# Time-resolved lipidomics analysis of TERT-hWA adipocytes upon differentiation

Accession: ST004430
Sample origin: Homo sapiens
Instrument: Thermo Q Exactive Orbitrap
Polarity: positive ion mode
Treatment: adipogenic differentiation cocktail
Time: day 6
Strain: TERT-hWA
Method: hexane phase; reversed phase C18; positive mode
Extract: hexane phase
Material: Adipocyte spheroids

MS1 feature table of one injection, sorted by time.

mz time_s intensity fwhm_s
1083.9280 777 1.3e5 16
400.9033 777 8.2e4 32
422.2899 777 7.6e4 24
751.5633 777 6.7e4 80
495.8346 777 6.6e4 437
296.2435 777 6.3e4 335
460.3059 777 6.1e4 72
886.7701 777 6.0e4 112
417.3778 777 5.9e4 255
429.3201 777 5.9e4 13
332.3314 777 5.6e4 199
538.8005 777 5.6e4 443
326.3420 777 5.1e4 99
548.6419 779 2.2e5 11
781.5168 779 1.2e5 14
616.8164 779 1.1e5 1160
465.3776 779 6.3e4 263
454.2935 779 6.2e4 365
702.5366 779 5.9e4 37
332.8401 779 5.7e4 180
740.7646 779 5.3e4 51
456.2305 779 5.3e4 290
429.2615 779 4.7e4 180
389.3460 779 4.6e4 30
288.2172 779 4.2e4 290
436.8710 782 8.5e4 180
264.9286 782 7.9e4 725
335.2214 782 6.7e4 137
356.3890 782 6.4e4 421
494.8308 782 6.3e4 180
394.3015 782 5.7e4 193
332.9159 782 5.4e4 341
253.2162 782 5.2e4 59
564.5015 785 6.6e4 14
557.4461 785 4.9e4 54
906.8263 785 4.2e4 94
964.7849 785 4.0e4 88
384.3475 785 3.7e4 30
943.7371 787 8.2e4 32
439.8725 787 4.3e4 201
303.2894 787 3.9e4 59
599.4647 790 2.3e5 13
594.5098 790 1.7e5 13
717.4509 790 1.6e5 13
600.4679 790 1.5e5 24
718.4528 790 1.2e5 11
622.5422 790 9.9e4 13
272.2587 790 4.9e4 434
615.4896 790 4.7e4 80
504.8607 790 4.5e4 75
739.4329 793 1.1e5 11
755.4079 793 9.4e4 11
429.3195 793 4.5e4 45
575.4914 793 3.9e4 43
371.8848 793 3.5e4 67
420.9685 793 3.2e4 21
743.5017 795 1.8e5 13
738.5468 795 1.8e5 13
766.5789 795 1.5e5 16
759.4758 795 9.2e4 11
316.2122 795 3.5e4 27
659.5006 798 1.2e5 16
596.6093 798 1.1e5 16
624.6417 798 7.1e4 19
639.6594 798 6.0e4 24
263.0818 798 4.4e4 301
308.2071 798 3.8e4 45
652.6724 801 1.8e5 16
667.5279 804 1.4e5 13
818.1894 804 1.4e5 21
633.4861 804 1.4e5 13
662.5728 804 9.4e4 13
376.0605 804 6.7e4 294
813.6587 806 5.6e4 13
328.3214 806 3.8e4 144
400.2334 806 3.7e4 32
583.4496 809 9.5e4 19
783.5336 809 7.4e4 16
778.5778 809 6.4e4 19
808.7028 809 4.7e4 11
377.3266 812 4.4e4 67
381.3410 812 3.2e4 21
332.9996 812 3.2e4 24
591.4968 814 2.3e5 16
586.5415 814 8.0e4 13
280.1757 814 3.3e4 13
680.5833 817 1.3e5 29
685.5390 817 1.0e5 24
502.5200 817 4.5e4 13
258.1704 817 3.9e4 40
342.3007 817 3.6e4 19
269.0746 817 3.4e4 43
385.1544 817 3.2e4 24
726.2871 820 1.5e5 13
575.3165 820 6.4e4 11
311.1471 820 4.6e4 40
289.1413 820 3.5e4 32
257.0999 820 3.3e4 24
787.8428 820 3.0e4 24
267.1207 822 4.1e4 51
338.2691 822 3.4e4 19
706.5993 825 5.4e4 11
436.8580 825 4.0e4 83
384.3476 825 3.8e4 21
699.7976 825 3.7e4 11
432.2813 825 3.5e4 59
368.2648 825 3.5e4 24
468.8905 825 3.5e4 35
420.9687 825 3.4e4 13
668.5966 828 1.2e5 13
646.6150 828 1.0e5 13
711.5537 828 5.3e4 11
266.1966 828 4.4e4 177
362.7594 828 3.9e4 35
326.3420 828 3.1e4 19
792.6722 830 2.4e5 21
813.6017 830 8.8e4 21
820.7034 830 5.4e4 24
293.1733 830 5.0e4 67
286.2017 830 3.9e4 32
538.3816 833 2.6e5 13
804.5936 833 1.4e5 13
776.5628 833 7.6e4 11
781.5175 833 6.3e4 11
253.1422 833 3.3e4 32
787.5859 835 1.1e5 24
808.7030 835 4.0e4 19
480.1583 835 3.7e4 48
675.4967 838 1.5e5 16
682.5996 838 1.5e5 13
857.6847 838 4.0e4 13
283.1514 838 3.9e4 37
745.5966 843 1.4e5 24
792.5585 843 5.8e4 11
831.6671 843 4.8e4 13
628.5531 843 4.5e4 11
541.4507 843 3.9e4 24
783.5326 846 1.0e5 11
448.3509 846 4.3e4 80
351.0997 849 2.0e5 303
740.6416 849 1.3e5 21
799.5075 849 7.5e4 11
604.7907 849 6.2e4 354
274.2015 849 5.3e4 448
409.2722 849 4.8e4 171
402.3584 849 4.3e4 107
278.1317 849 3.9e4 24
507.8600 849 3.4e4 86
686.4399 851 2.1e5 35
772.5573 851 1.6e5 13
648.5078 851 1.2e5 13
777.5122 851 9.2e4 11
860.7341 851 8.4e4 19
399.1786 851 6.3e4 233
252.2172 851 4.7e4 373
667.6894 851 4.0e4 19
272.9443 851 4.0e4 75
421.8891 851 3.8e4 51
422.2904 851 3.7e4 78
460.3060 851 3.6e4 19
563.3708 851 3.6e4 24
740.7651 851 3.4e4 38
375.2146 851 3.2e4 45
750.5603 854 1.1e5 67
359.8593 854 5.6e4 373
560.4236 854 5.4e4 94
400.9032 854 4.4e4 174
766.5820 854 4.3e4 38
303.2897 854 4.0e4 43
448.2913 854 3.7e4 72
332.9992 854 3.4e4 19
317.1153 857 2.1e5 233
544.4739 857 1.8e5 14
462.1473 857 5.8e4 174
497.2594 857 3.6e4 27
572.5045 860 1.1e5 11
565.4043 860 8.3e4 11
429.8442 860 4.1e4 35
597.4653 862 9.8e4 11
896.6203 865 2.3e5 14
851.5616 865 1.3e5 11
889.5180 865 1.1e5 11
784.6453 865 1.0e5 11
530.4664 865 3.5e4 11
544.8934 868 3.1e4 16
278.2693 870 4.0e4 80
256.0796 870 3.5e4 19
271.2272 870 3.4e4 21
258.2068 870 3.3e4 19
792.5933 873 1.3e5 13
798.6279 873 9.1e4 16
863.7539 873 5.8e4 40
286.2017 873 3.4e4 35
820.7038 876 5.3e4 13
253.1422 876 3.6e4 11
836.7345 878 2.7e5 16
857.6637 878 8.1e4 11
794.6881 878 5.2e4 21
825.6592 878 4.7e4 16
283.1756 878 3.9e4 53
799.6437 881 5.7e4 13
352.2336 881 3.8e4 37
389.3463 881 3.4e4 62
815.6754 884 5.8e4 19
800.6444 884 5.2e4 21
886.7726 884 3.8e4 67
334.8374 884 3.8e4 64
708.6149 886 1.8e5 35
713.5703 886 1.4e5 35
371.8852 886 3.6e4 35
839.6749 889 1.3e5 35
645.5439 889 1.3e5 13
834.7198 889 1.1e5 37
640.5889 889 8.2e4 13
800.3063 889 7.9e4 11
489.8774 889 3.4e4 27
694.7197 892 9.5e4 16
865.6903 892 7.8e4 72
631.5553 892 7.6e4 19
861.7390 892 5.6e4 13
742.7630 892 3.2e4 29
541.4514 894 3.9e4 13
385.1543 897 3.4e4 16
739.5861 900 2.7e5 16
619.5284 900 1.8e5 16
755.5605 900 9.9e4 16
614.5731 900 6.7e4 11
635.5036 900 3.9e4 16
381.3415 900 3.7e4 13
258.1705 900 3.7e4 56
480.1587 900 3.6e4 72
849.5474 902 1.4e5 13
367.2273 902 1.3e5 16
950.6676 902 9.6e4 11
703.5282 902 7.9e4 16
253.1421 902 4.1e4 67
272.9431 902 3.7e4 40
648.6303 905 2.2e5 16
489.3950 905 7.0e4 13
563.5237 905 5.1e4 11
572.5051 910 2.3e5 13
593.4343 910 1.4e5 13
600.5366 910 8.4e4 13
529.4627 910 6.1e4 21
283.1514 910 4.3e4 56
316.2123 910 4.1e4 29
272.2225 913 4.8e4 279
329.1578 913 3.8e4 37
368.8720 913 3.6e4 29
567.8927 913 3.6e4 35
760.6465 916 6.5e4 21
327.1420 916 3.4e4 27
337.2352 918 4.8e4 150
385.1542 918 3.9e4 51
426.8423 918 3.4e4 27
783.5337 921 1.9e5 16
722.6311 921 1.3e5 13
799.5075 921 1.2e5 13
727.5863 921 1.2e5 13
481.2849 921 1.2e5 434
806.6100 921 7.4e4 16
385.2354 921 5.1e4 217
699.7972 921 3.7e4 43
541.4516 921 3.5e4 19
417.3781 921 3.3e4 13
295.2120 924 4.7e4 357
286.2017 924 3.5e4 32
656.5836 926 5.8e4 13
293.1733 926 4.6e4 153
381.3413 926 4.2e4 56
324.2375 926 3.3e4 19
649.6339 929 6.5e4 13
442.3029 929 5.4e4 236
319.2846 929 3.4e4 56
622.6147 932 2.2e5 13
862.7506 932 1.4e5 64
868.7093 932 1.2e5 67
393.2994 934 2.2e5 311
489.3950 934 1.3e5 19
490.4018 934 1.2e5 13
696.6159 934 7.8e4 19
506.4216 934 6.7e4 16
701.5711 934 5.7e4 19
362.7594 937 3.9e4 32
507.8603 937 3.5e4 19
826.6569 940 2.0e5 14
819.5553 940 1.2e5 14
271.0332 940 8.3e4 286
666.6882 940 3.6e4 24
436.8581 940 3.5e4 38
789.5804 943 1.6e5 11
768.6506 943 1.1e5 11
782.6664 943 9.1e4 11
852.7441 943 7.8e4 11
481.3322 945 1.7e5 14
837.7368 945 4.2e4 29
338.2692 945 4.0e4 102
885.6948 948 8.7e4 19
308.2073 948 4.4e4 107
896.7424 948 4.4e4 35
892.7951 948 4.4e4 21
964.7859 948 4.1e4 77
283.2261 948 4.0e4 102
256.0797 948 3.7e4 32
274.1648 948 3.4e4 75
806.6095 951 1.1e5 13
332.2798 951 9.0e4 1310
843.7055 953 2.6e5 16
838.7517 953 1.9e5 16
867.7059 953 1.9e5 64
863.7542 953 8.2e4 64
859.6806 953 5.2e4 11
311.1471 953 4.9e4 155
888.7664 956 8.2e4 134
329.1576 956 3.8e4 21
893.7220 959 7.3e4 99
257.0999 959 4.2e4 54
285.1313 959 4.2e4 153
289.1414 959 3.6e4 11
790.6925 961 1.5e5 27
839.5964 961 8.4e4 11
300.2171 961 4.6e4 51
269.0746 961 4.2e4 136
422.2905 961 4.0e4 80
286.2745 961 3.5e4 32
834.6419 964 1.5e5 13
855.5697 964 9.0e4 11
842.6938 964 5.0e4 35
682.4881 964 4.3e4 46
317.3054 964 3.9e4 150
843.6493 967 6.8e4 11
838.6944 967 6.6e4 13
402.3584 967 4.2e4 67
731.5596 969 1.2e5 13
884.6203 969 9.6e4 11
658.6120 969 8.0e4 13
636.6301 969 6.7e4 11
883.6785 969 3.7e4 16
702.4135 969 3.6e4 24
330.3007 969 3.6e4 59
664.5885 972 2.6e5 19
685.5179 972 1.6e5 19
809.6069 972 8.1e4 27
889.5751 972 7.2e4 11
943.5860 972 6.2e4 11
384.3474 972 4.1e4 27
885.6940 972 4.0e4 14
567.8925 972 3.6e4 46
788.6772 975 2.0e5 27
793.6333 975 1.9e5 27
692.6199 975 1.8e5 19
545.4578 975 8.4e4 16
409.2725 975 5.3e4 40
684.6151 975 4.9e4 22
385.1542 977 4.3e4 19
757.5755 980 1.7e5 19
541.4512 980 4.4e4 75
256.0796 980 3.7e4 46
263.0819 980 3.6e4 32
647.5595 983 2.0e5 16
567.3221 983 8.7e4 355
642.6043 983 8.6e4 16
765.6777 983 5.2e4 30
267.1207 983 5.0e4 150
327.1419 983 4.0e4 32
310.2008 986 4.2e4 62
277.2163 986 4.2e4 21
563.3707 986 3.8e4 16
864.7093 988 1.5e5 13
869.6646 988 1.5e5 13
820.6527 988 6.1e4 38
820.7784 988 4.7e4 30
835.6222 988 4.4e4 19
288.2173 988 3.6e4 48
352.2337 988 3.4e4 27
872.7406 991 4.9e4 11
400.2336 991 4.3e4 185
303.2897 991 4.2e4 32
513.3718 991 4.0e4 21
567.5743 991 4.0e4 19
750.6621 994 9.9e4 24
755.6176 994 8.2e4 24
781.6329 994 7.2e4 21
776.6776 994 6.7e4 27
578.5429 994 3.6e4 13
299.1470 996 6.6e4 359
562.5206 996 4.8e4 16
383.3314 996 4.1e4 16
312.2531 996 3.9e4 38
283.1756 996 3.9e4 19
819.6489 999 9.3e4 46
421.8892 999 3.8e4 27
293.2097 999 3.4e4 16
895.7362 1001 9.7e4 72
745.5758 1001 8.7e4 11
921.3136 1004 1.8e5 13
920.3129 1004 1.8e5 13
469.3298 1004 9.1e4 437
394.3020 1004 5.8e4 155
816.7075 1004 5.2e4 35
